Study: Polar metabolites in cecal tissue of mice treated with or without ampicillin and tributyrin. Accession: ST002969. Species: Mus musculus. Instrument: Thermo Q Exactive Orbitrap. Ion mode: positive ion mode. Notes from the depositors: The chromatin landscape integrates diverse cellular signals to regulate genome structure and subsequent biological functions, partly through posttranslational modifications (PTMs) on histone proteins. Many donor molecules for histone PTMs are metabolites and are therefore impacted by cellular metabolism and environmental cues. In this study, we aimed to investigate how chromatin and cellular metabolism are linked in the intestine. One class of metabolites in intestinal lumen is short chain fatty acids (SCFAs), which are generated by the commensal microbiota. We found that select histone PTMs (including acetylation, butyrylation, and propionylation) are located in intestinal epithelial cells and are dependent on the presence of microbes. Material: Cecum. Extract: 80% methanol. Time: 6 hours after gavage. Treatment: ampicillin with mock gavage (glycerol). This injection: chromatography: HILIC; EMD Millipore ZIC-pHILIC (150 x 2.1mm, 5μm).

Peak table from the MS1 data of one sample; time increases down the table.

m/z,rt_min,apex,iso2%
360.150,16.81,3.6e5,-
310.087,16.81,2.6e5,-
84.044,16.81,2.6e5,-
97.028,16.81,2.5e5,-
343.123,16.81,1.9e5,-
58.065,16.81,1.6e5,-
176.103,16.81,1.4e5,-
109.028,16.81,1.0e5,-
152.071,16.81,9.0e4,-
179.048,16.81,8.5e4,-
247.048,16.81,7.8e4,-
149.064,16.81,7.3e4,-
769.154,16.82,1.2e5,-
590.511,16.82,1.1e5,-
590.711,16.82,1.0e5,-
706.085,16.82,8.1e4,-
303.119,16.84,4.5e5,-
145.049,16.84,2.3e5,-
437.134,16.84,2.3e5,-
163.060,16.84,2.2e5,-
247.104,16.84,2.2e5,-
243.158,16.84,1.4e5,-
249.072,16.84,1.4e5,-
240.142,16.84,1.1e5,-
233.149,16.84,9.5e4,-
397.145,16.84,7.7e4,-
571.306,16.85,5.1e5,-
674.815,16.85,4.2e5,-
603.153,16.85,1.9e5,-
768.402,16.85,1.5e5,-
440.140,16.85,1.0e5,-
712.286,16.85,9.8e4,-
614.923,16.85,8.9e4,-
706.369,16.85,8.5e4,-
458.150,16.88,3.0e5,7
765.205,16.88,1.8e5,-
615.124,16.88,1.4e5,-
615.324,16.88,1.2e5,-
788.229,16.88,1.2e5,-
615.525,16.88,9.8e4,-
618.073,16.88,8.9e4,-
728.243,16.88,8.9e4,-
771.295,16.88,7.7e4,-
780.288,16.88,7.3e4,-
590.227,16.88,7.2e4,-
342.139,16.90,4.1e5,-
85.028,16.90,3.8e5,-
180.087,16.90,3.0e5,-
325.113,16.90,3.0e5,-
127.039,16.90,1.9e5,-
190.157,16.90,8.5e4,-
264.071,16.90,7.9e4,-
504.192,16.91,7.9e5,-
710.252,16.91,3.7e5,-
562.155,16.91,2.6e5,-
768.653,16.91,2.0e5,-
667.227,16.91,1.8e5,-
666.245,16.91,1.4e5,-
466.214,16.91,1.3e5,-
709.254,16.91,1.2e5,-
482.197,16.91,8.7e4,-
649.219,16.91,8.1e4,-
692.244,16.94,7.2e4,-
126.055,16.96,1.3e5,-
600.225,16.97,2.3e5,-
671.201,16.97,1.7e5,13
676.258,16.97,1.5e5,-
870.308,16.97,1.4e5,-
711.256,16.97,1.0e5,-
83.060,16.99,3.0e5,-
336.104,16.99,1.5e5,-
256.165,16.99,1.1e5,-
333.086,16.99,7.8e4,-
770.291,17.00,2.1e5,-
566.889,17.00,1.4e5,-
631.149,17.00,9.3e4,-
875.415,17.00,7.9e4,-
202.647,17.02,6.8e5,-
114.091,17.02,4.1e5,-
233.124,17.02,3.3e5,14
298.187,17.02,2.3e5,-
147.113,17.02,1.5e5,-
228.196,17.02,9.0e4,-
142.086,17.02,7.3e4,-
499.224,17.03,4.7e5,5
874.913,17.03,1.6e5,-
713.855,17.03,7.7e4,-
86.060,17.05,7.8e5,-
329.098,17.05,3.4e5,-
319.161,17.05,1.3e5,-
275.076,17.05,1.2e5,-
310.096,17.05,1.0e5,-
428.213,17.05,8.4e4,-
383.130,17.05,8.1e4,-
567.089,17.06,1.3e5,-
114.091,17.11,3.3e5,-
566.688,17.12,1.1e5,-
191.066,17.14,2.2e5,-
529.972,17.15,2.3e5,19
700.277,17.15,1.8e5,-
